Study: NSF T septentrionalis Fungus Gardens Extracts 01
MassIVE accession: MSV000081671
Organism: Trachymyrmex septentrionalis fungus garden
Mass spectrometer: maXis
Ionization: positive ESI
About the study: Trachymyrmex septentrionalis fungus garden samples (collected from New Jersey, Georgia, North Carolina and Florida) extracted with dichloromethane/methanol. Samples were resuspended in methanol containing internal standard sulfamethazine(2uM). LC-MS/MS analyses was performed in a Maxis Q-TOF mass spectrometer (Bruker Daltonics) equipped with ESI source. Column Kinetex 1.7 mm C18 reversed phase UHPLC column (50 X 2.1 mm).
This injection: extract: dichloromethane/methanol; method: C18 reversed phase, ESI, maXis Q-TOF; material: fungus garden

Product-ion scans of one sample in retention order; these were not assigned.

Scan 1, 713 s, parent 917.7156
220.0889	7
263.2365	6
275.0905	9
294.1098	9
297.2746	6
299.2578	12
315.1962	9
329.1161	8
337.2570	10
360.1334	20
371.1995	12
378.1533	21
410.2627	10
415.0263	11
417.1976	14
418.2070	8
419.0037	16
478.3127	8
553.3745	8
575.4130	8
615.5856	10
617.5056	8
618.5187	7
621.4991	6
639.4833	9
735.4869	7
749.5825	6
786.5394	9
824.6332	7
847.8727	7
914.6813	6
914.7591	15
915.6472	22
915.7290	13
916.1940	8
917.7247	100

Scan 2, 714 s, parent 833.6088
195.0961	3
236.0354	5
239.9971	3
249.0722	4
267.0891	8
268.0938	6
285.0982	9
286.0949	4
289.0992	4
290.1391	3
291.1494	3
355.0696	4
376.1646	4
405.1807	4
406.2516	3
414.2321	3
489.0702	3
496.8488	3
516.3387	3
577.5087	3
578.5460	4
579.3748	3
580.3676	3
661.4805	3
692.5190	3
717.4387	3
719.4807	5
721.4805	3
765.6064	2
773.5840	4
774.5992	4
800.0177	3
813.5248	2
830.5944	3
831.6099	36
833.6068	100

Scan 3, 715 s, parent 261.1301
162.1004	14
255.0748	5
261.1313	100

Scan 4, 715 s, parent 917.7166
180.1461	16
235.9916	9
263.2476	9
293.2037	9
318.1357	10
339.1900	17
342.1179	10
360.1378	20
367.1024	15
369.1178	16
371.1955	8
417.2103	13
435.2263	8
466.3152	10
525.8399	13
557.4342	10
599.4920	16
603.5188	18
615.5723	15
618.5440	17
635.5787	11
638.4955	9
640.4948	10
642.3940	13
723.5950	11
781.3224	10
803.5362	10
825.3405	9
842.5472	10
850.5148	9
858.6071	12
914.6154	8
915.6275	10
915.6956	12
915.7569	9
917.7145	100

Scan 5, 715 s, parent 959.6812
255.1223	2
297.3499	1
303.2391	1
322.0718	1
417.2418	1
448.1914	2
464.8077	1
537.4932	1
554.0013	1
581.2791	1
599.4949	3
600.4921	3
607.3166	1
619.4620	1
621.4822	9
622.4811	5
622.5315	1
623.5061	2
624.5034	1
655.4893	2
695.4781	2
742.7193	2
826.9365	1
891.7181	1
899.0267	3
901.7252	100
902.2629	1
902.7252	54
902.8270	3
903.6469	1
903.7281	15
904.7482	4
905.2251	1
905.7440	1
924.1456	2
956.7520	2

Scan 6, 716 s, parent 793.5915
285.1718	5
307.2584	4
332.2110	8
344.0168	7
347.1882	5
353.3532	11
419.3240	5
492.3369	6
497.3935	5
513.3485	26
522.3463	6
539.3621	5
575.5193	5
576.5156	5
619.5498	8
621.4707	8
621.5207	4
654.4711	5
661.2704	3
663.4464	8
730.5804	4
732.1959	4
733.5950	6
734.6511	5
735.5631	3
737.4898	4
756.0797	6
789.6224	6
790.4627	10
790.6122	3
791.6207	7
793.5939	100

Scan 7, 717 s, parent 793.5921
195.0977	15
224.0659	10
229.1923	8
236.1653	11
237.0852	8
325.2682	8
338.1697	12
388.3350	8
389.1988	11
422.1919	9
451.4615	14
491.3724	20
510.0598	9
511.3761	8
513.3494	46
517.2274	7
552.3509	11
555.0683	9
571.3969	15
585.4789	8
608.4507	9
609.4709	10
621.4885	10
622.4872	18
668.3822	8
675.5740	9
678.4954	12
731.5024	7
736.6635	9
779.6858	8
789.6179	8
790.5646	18
790.6349	11
790.6884	9
791.7430	8
793.5851	100

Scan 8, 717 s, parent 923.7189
261.1271	2
290.1711	2
313.0993	2
316.1573	8
317.1610	3
323.1104	5
325.1291	3
325.2515	3
331.1822	2
341.0201	2
342.1357	3
359.0250	2
360.0263	3
360.1420	2
361.1602	2
362.1600	17
363.1574	4
380.1698	25
381.1698	5
420.2781	2
457.3987	2
493.3828	2
575.4421	2
593.4495	2
637.5054	2
648.1691	2
743.4452	3
749.4859	2
863.6660	2
865.7152	2
874.6762	2
905.7094	3
919.7250	2
920.7390	3
921.7548	8
922.0073	100

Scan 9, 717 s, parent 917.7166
199.0271	8
239.1460	5
277.2111	6
306.9689	8
328.2090	5
355.0832	7
360.1382	10
366.1491	9
373.2086	5
483.3529	8
492.4206	7
530.4565	5
578.5190	7
598.4941	6
599.4961	10
603.5363	9
606.5233	8
621.4904	7
622.4825	6
635.4925	6
637.4810	13
638.4868	5
639.4778	9
677.4368	4
696.4886	5
765.4958	6
854.6860	6
856.4823	5
859.6531	12
867.9095	7
871.5906	5
880.5563	6
902.7184	7
914.7562	12
916.0986	6
917.7207	100

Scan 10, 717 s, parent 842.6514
217.1059	5
233.1740	5
280.0945	5
287.1732	4
290.2492	4
297.0964	4
303.1871	9
319.1832	4
323.2913	5
332.1948	5
351.2113	10
352.2169	4
370.2313	6
377.3056	4
378.3391	4
379.2440	4
449.0488	6
480.2654	6
493.3676	4
547.4620	3
570.3693	3
583.4073	6
604.4499	5
610.4029	4
664.3942	4
672.3623	4
677.3141	4
784.4962	4
785.4790	4
786.4900	4
802.9777	4
807.5825	4
839.7531	3
840.6293	51
841.1274	4
842.6414	100

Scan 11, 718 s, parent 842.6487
196.1022	2
207.1095	4
251.0839	2
275.1410	4
280.2430	2
287.1986	2
297.1060	3
297.2244	2
299.1407	2
301.1197	2
318.1296	2
330.1920	2
336.1352	2
351.2105	2
363.2165	3
367.2123	2
369.2195	3
385.2393	2
406.2550	2
419.3192	2
467.2729	2
496.3293	3
497.8290	3
576.3568	2
616.3698	4
729.5038	3
730.5101	4
731.5229	3
765.7321	2
785.5749	3
786.4966	2
839.5948	2
840.6284	21
840.7164	3
840.8193	2
842.6447	100

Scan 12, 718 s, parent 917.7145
206.0645	15
233.2228	9
289.1362	7
293.0913	9
309.1888	12
309.2753	7
317.2058	9
335.1268	10
371.1837	9
373.2150	7
373.2792	7
389.2026	12
399.1899	9
417.2030	8
418.1999	10
435.2082	8
445.2438	9
491.2686	14
587.4561	9
598.4946	9
599.5057	10
600.5070	7
603.5294	9
607.4764	7
629.4231	6
635.5060	7
637.5018	15
695.4101	12
793.6091	8
795.5805	7
833.6111	7
849.6306	7
863.6064	9
914.7725	7
916.1718	7
917.7180	100

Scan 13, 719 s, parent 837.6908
179.0279	14
218.1503	16
239.0477	13
246.1465	12
251.0917	12
262.1406	12
280.1546	16
290.1338	45
291.2250	15
303.2003	13
306.1366	11
308.1522	29
316.1172	71
318.1355	31
335.1367	18
336.1426	100
337.1536	11
337.2379	20
355.1782	16
359.0371	20
375.2827	12
379.2648	14
386.2300	22
425.2658	11
491.0557	10
560.3059	21
617.3909	11
625.4932	15
697.4184	15
737.5112	14
739.4360	15
777.6061	14
782.6234	11
833.5892	17
834.5970	37
835.5134	11

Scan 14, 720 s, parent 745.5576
187.1457	3
215.1271	4
222.0505	2
229.1399	3
239.0555	2
257.0676	3
282.1364	3
354.0953	3
376.0229	1
393.1363	1
425.3421	2
521.3110	4
522.3090	2
529.0969	2
536.3914	3
553.3668	1
576.5049	3
579.4681	2
605.5433	3
616.3806	2
633.4356	21
634.4307	4
635.4359	3
636.4606	1
689.5255	1
733.9872	2
739.6732	3
741.4972	3
741.9677	2
742.6044	1
742.6591	2
743.5597	10
744.0410	2
745.5572	100

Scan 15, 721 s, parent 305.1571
224.0863	6
231.0965	12
243.8857	8
256.8906	5
289.2309	7
303.1385	11
305.1555	100

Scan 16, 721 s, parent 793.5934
195.1033	5
263.2300	3
302.0994	4
319.2294	4
339.2914	4
341.1140	3
363.2682	2
372.2028	3
487.3799	4
491.3199	3
491.3688	13
492.3813	2
513.3484	29
514.3587	20
515.3599	5
517.3319	3
575.5029	5
576.5132	3
599.5062	10
607.4636	3
609.1503	5
619.0885	2
620.2383	2
621.4820	6
628.4266	2
649.4226	3
675.4619	3
680.5106	3
708.6202	3
735.6020	3
757.0296	6
776.5838	2
789.5863	3
790.5773	8
791.5259	3
793.5920	100

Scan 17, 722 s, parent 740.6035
181.0791	2
185.0801	3
193.0501	8
196.0702	3
209.0799	4
209.1125	3
211.0622	5
221.0433	20
239.0541	100
239.7447	3
240.0557	13
257.0625	17
257.2166	3
258.0757	3
275.0278	4
280.1250	2
306.2737	2
307.1949	4
325.3018	3
333.1800	3
338.3375	2
368.1883	3
377.3163	3
381.3869	3
459.4343	2
571.1669	3
577.5072	3
589.4566	3
599.4304	2
599.4971	13
600.5013	12
633.4362	5
685.0061	2
706.3751	2
738.4735	3
738.5318	4

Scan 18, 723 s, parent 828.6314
189.1647	2
195.1362	2
207.1350	5
209.1141	3
236.0205	2
237.1488	2
238.0671	2
252.1161	2
255.1461	2
267.1639	1
278.1361	2
323.1444	1
350.1980	3
369.2025	3
387.2282	1
391.2798	17
392.2836	8
393.2754	2
394.2614	2
410.2644	3
439.2162	2
480.3315	7
481.3368	2
499.3466	2
510.3958	1
554.2745	2
561.4220	1
564.5003	2
575.3035	2
575.4326	4
610.4627	4
705.4873	3
710.4883	2
746.5709	2
826.5495	2
828.6308	100

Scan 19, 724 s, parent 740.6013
191.1735	5
193.0482	5
194.0682	5
195.0642	10
209.0817	3
221.0471	16
231.1301	4
239.0562	63
240.0551	9
241.0706	6
245.2274	5
257.0637	12
263.2388	5
290.2442	4
307.2754	3
337.2661	5
353.1923	4
355.0189	4
369.3525	4
383.2925	4
406.9926	4
442.2722	3
488.9497	4
570.1882	3
584.4595	4
598.5027	4
599.5054	100
600.5059	51
601.5101	15
603.4839	3
603.5610	3
623.0099	4
633.4229	6
711.5312	5
722.5732	4
737.4777	4

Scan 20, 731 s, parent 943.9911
263.2471	16
269.8647	15
324.8801	10
326.2632	13
352.0314	13
374.1408	13
387.8961	9
443.3828	11
518.7219	10
561.7520	10
575.4918	12
600.5590	18
606.5524	9
622.0412	12
639.4883	15
641.7182	22
646.6013	15
664.6521	10
666.7561	9
669.0275	10
669.3190	10
682.6337	100
683.6384	30
684.5867	8
686.5051	16
691.5344	10
722.8455	13
743.5074	19
766.6899	12
771.3839	10
800.4656	14
810.8797	12
841.5828	14
882.5099	14
897.5090	10
943.9814	47

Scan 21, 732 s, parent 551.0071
168.9375	87
214.9148	61
227.9754	75
258.8736	81
263.1337	54
265.0265	54
283.2615	57
342.9090	74
352.6834	56
367.4427	98
376.4584	69
377.4657	57
378.4531	69
385.4582	63
406.9838	66
423.4745	100
425.9722	60
432.9628	57
447.2164	81
453.9765	90
454.9780	54
477.8410	54
479.4685	75
495.9655	59
498.4954	64
530.8634	64
538.0174	75
543.9457	74
546.3303	63

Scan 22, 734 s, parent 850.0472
214.9126	4
227.1302	7
229.1212	5
247.8245	5
250.9334	11
261.9469	5
268.9280	4
279.1648	7
295.9349	5
303.8560	4
369.8143	8
442.4095	6
473.2025	7
491.1738	5
513.0328	5
527.6673	6
543.7571	9
564.2119	5
583.9727	5
585.5866	4
589.5841	6
593.1854	5
605.5585	5
630.1945	8
640.1367	6
652.7087	5
674.6094	7
705.6210	4
708.7556	5
713.5972	8
733.6470	7
734.8106	6
785.0943	5
807.9988	100
808.9979	22
848.5156	4

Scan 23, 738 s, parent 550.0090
232.9283	100
301.9591	54
311.0505	48
313.8215	43
321.8826	48
384.2814	66
386.9699	53
391.1828	74
400.2867	61
407.2477	56
411.9505	68
425.2567	66
440.7006	55
452.2290	76
453.9743	93
459.2713	58
471.2335	59
480.6973	67
486.7325	48
487.4581	59
492.7423	46
493.4869	76
497.7626	65
509.6229	63
528.6497	47
540.6276	48
545.9447	64

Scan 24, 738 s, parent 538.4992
165.9426	55
186.9870	79
214.9126	50
244.9175	52
250.9401	100
300.9166	66
302.8294	66
318.8727	70
324.7236	45
336.2206	54
347.3095	78
361.1900	84
364.8490	63
384.7739	92
398.7189	57
399.2481	86
422.2736	60
422.7953	48
424.4705	56
437.2760	70
440.6910	49
442.4813	72
447.3113	46
450.8177	51
451.4904	50
452.8496	57
455.0400	48
459.6790	59
460.8284	60
479.7061	63
487.1881	55
493.1302	46
497.6649	52
497.7354	90
509.6522	65
522.6612	63

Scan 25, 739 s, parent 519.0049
214.9217	11
231.1589	13
258.9142	12
262.9203	14
289.8329	12
307.8121	18
319.8050	11
321.9657	16
338.8219	23
342.8202	13
386.4295	12
391.4707	18
395.4876	100
395.9965	16
404.4831	18
408.6917	11
416.2055	12
422.8032	10
424.4701	35
429.7186	11
429.7742	23
433.9525	11
435.6807	13
442.4848	50
451.4830	13
475.1089	18
489.4890	18
499.2944	13
507.4969	26

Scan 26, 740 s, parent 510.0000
206.9017	48
220.9090	25
230.8869	26
266.9115	31
287.0458	32
301.2942	43
348.8811	39
348.9962	38
354.8286	30
359.2488	44
377.9749	58
378.7637	42
384.2492	33
395.4767	88
404.4975	100
406.7381	33
421.0959	42
424.4901	61
425.4726	39
426.8175	29
427.2339	26
433.4795	81
442.4869	51
451.4868	83
453.1243	31
453.9376	27
456.2282	35
461.7066	32
481.0000	27
481.8574	40
501.9635	29
507.9943	33

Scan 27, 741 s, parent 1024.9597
228.8986	10
250.8536	11
285.9333	12
472.2867	17
743.1371	8
787.5614	11
789.0027	19
824.4419	16
832.8436	9
833.0419	9
860.0692	15
885.9836	8
888.8483	18
905.1805	13
916.9504	11
922.0110	23
922.1555	10
923.0015	13
944.0043	11
955.4785	12
968.3238	12
983.9283	33
984.9792	17
985.9302	30
995.9531	11
1001.9451	100
1002.9585	38
1003.9302	45
1004.0050	11
1004.9426	12
1005.9618	10
1011.8676	10
1012.0019	9
1012.9254	14
1013.9240	12
1024.9744	19

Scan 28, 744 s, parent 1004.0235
172.1132	6
217.8986	5
244.9174	6
254.9459	8
262.9255	5
277.9061	9
313.8767	9
360.0358	7
377.1097	6
389.0054	5
397.7477	13
442.8761	7
443.8014	6
490.8545	7
503.2279	5
519.4868	9
520.8457	10
656.3807	7
754.5397	6
790.9960	6
835.8829	5
899.8993	8
904.5123	7
920.4679	6
922.0035	14
922.0680	5
923.0195	15
943.9957	100
944.0882	6
944.9786	31
945.0162	17
945.9887	7
946.0253	7
948.7594	5
959.9482	5
973.1801	8

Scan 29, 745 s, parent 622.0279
295.9129	15
320.2053	8
346.0530	7
352.7629	8
391.9676	7
431.9521	8
432.0605	5
441.2625	8
451.7039	19
452.3500	19
452.7217	11
453.9480	13
457.8459	5
459.2022	14
467.7115	10
485.9301	9
501.1786	8
504.2628	21
540.0034	17
542.1538	11
558.0067	8
558.7100	14
618.4701	18
622.0303	100

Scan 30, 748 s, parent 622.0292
179.0486	10
301.2136	4
331.1329	9
331.1622	12
357.7929	8
361.1202	14
362.9836	13
406.9381	13
407.7952	7
416.7236	6
424.3800	10
432.7812	9
444.7945	7
460.9576	10
464.8888	5
471.3751	8
472.7902	13
475.9873	10
488.7242	13
496.6650	7
498.9853	5
532.7070	7
540.0043	18
551.7308	10
558.0132	10
560.0360	8
581.5354	7
622.0256	100

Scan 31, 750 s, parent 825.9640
316.8275	12
322.9338	7
430.6967	11
554.8890	8
560.6870	19
570.9188	9
594.2080	14
607.5994	7
610.4694	12
618.8790	13
629.0251	7
636.8254	8
648.2012	13
649.9195	12
651.7930	9
660.1829	11
661.6548	11
661.7545	6
673.8336	10
690.5756	7
708.0743	14
742.5419	9
766.7772	7
788.5282	6
822.0191	8
825.9644	100

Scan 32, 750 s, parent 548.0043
220.9697	77
280.7637	35
292.8329	48
301.9510	42
302.8853	62
314.8424	51
334.9593	37
350.1701	39
351.0814	60
360.9120	61
364.3103	72
365.3067	74
366.4504	39
375.4524	71
375.9942	41
389.2989	51
398.3622	60
404.8623	39
419.0019	51
421.4970	63
424.4837	72
425.7611	51
431.4982	100
438.7651	80
442.0069	55
447.7543	62
450.7879	42
451.5053	66
453.9471	77
454.9249	67
462.9883	47
476.8984	44
487.9092	36
523.9715	45
541.8965	61
545.9620	57

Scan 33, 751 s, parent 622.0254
258.1193	16
329.9527	13
331.9707	10
351.9505	12
359.1588	11
364.9132	8
373.9574	16
413.9991	17
415.7480	11
420.2089	14
420.3434	17
422.7570	10
432.8329	6
436.8635	8
437.9537	8
452.1554	5
461.9653	9
468.4208	6
472.1902	5
475.9895	13
476.0178	10
476.6826	16
483.8653	8
520.7440	17
520.8978	6
524.6555	11
528.3259	12
540.0144	17
548.2332	13
558.0107	10
622.0302	100

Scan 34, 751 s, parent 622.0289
200.9844	7
264.8938	8
331.9478	7
345.8309	8
347.8199	8
377.1643	11
377.7370	12
385.8058	8
445.8398	3
450.8935	7
455.9852	9
456.9780	10
457.8244	11
462.0439	11
475.9883	7
477.9901	7
480.4967	11
489.7386	5
508.8230	5
539.9885	19
540.0711	10
545.9468	7
558.0228	7
558.2385	8
561.6526	9
619.6813	10
622.0278	100

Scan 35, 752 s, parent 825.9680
301.9607	14
423.9999	8
433.2427	9
512.8868	10
564.6204	9
572.6592	6
575.6955	10
582.6636	6
590.7665	4
591.1613	10
592.7654	5
603.5797	9
606.9406	6
651.8054	11
672.5354	6
677.9725	8
692.6766	4
715.0319	6
822.0172	6
823.0042	4
825.9705	100

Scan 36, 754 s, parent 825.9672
246.9687	9
399.0974	8
416.8860	9
471.3444	10
480.9934	9
513.4150	7
524.8391	10
541.3038	10
577.9813	8
579.9149	5
580.1465	8
618.7912	13
646.9720	9
650.8287	5
666.6826	7
673.9374	9
682.6715	5
683.0518	4
718.6404	8
735.6481	8
749.6738	10
754.9603	11
770.6058	10
790.5516	7
822.0301	10
825.9618	100

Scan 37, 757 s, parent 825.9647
441.0995	9
496.7382	8
511.8028	13
534.5748	7
552.7346	12
573.8112	10
598.8156	5
659.6949	9
660.5861	3
674.7828	11
677.4370	10
699.6464	6
710.8767	5
730.6035	5
734.0923	7
822.0298	8
825.9641	100

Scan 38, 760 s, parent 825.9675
263.9028	11
452.8384	13
522.7283	12
546.7842	4
578.8156	5
624.8962	10
644.7019	12
653.3525	9
667.1141	6
667.9748	11
677.8364	6
700.7874	7
722.6077	5
726.7682	4
751.3893	12
823.0389	13
825.9695	100

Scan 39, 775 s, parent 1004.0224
357.2291	7
399.8815	12
468.8843	8
487.9044	7
510.9853	5
519.5046	7
550.7343	5
560.7056	6
598.7300	5
641.6154	6
642.9355	4
703.5677	5
741.7481	4
784.4242	7
785.2751	5
802.4988	5
813.8473	4
830.0009	6
834.6309	3
836.7084	4
844.0262	5
871.0837	5
893.0593	4
900.6236	3
922.9975	4
923.0385	5
943.9922	100
944.9518	7
944.9981	13
945.9963	5
951.8907	6

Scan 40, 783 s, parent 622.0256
260.9580	13
350.8832	16
361.0126	20
380.9763	5
395.9697	21
397.7999	14
415.9727	8
433.4713	17
461.1284	11
464.9008	12
472.9277	22
485.7221	19
540.0148	29
540.0723	13
579.2380	9
622.0319	100
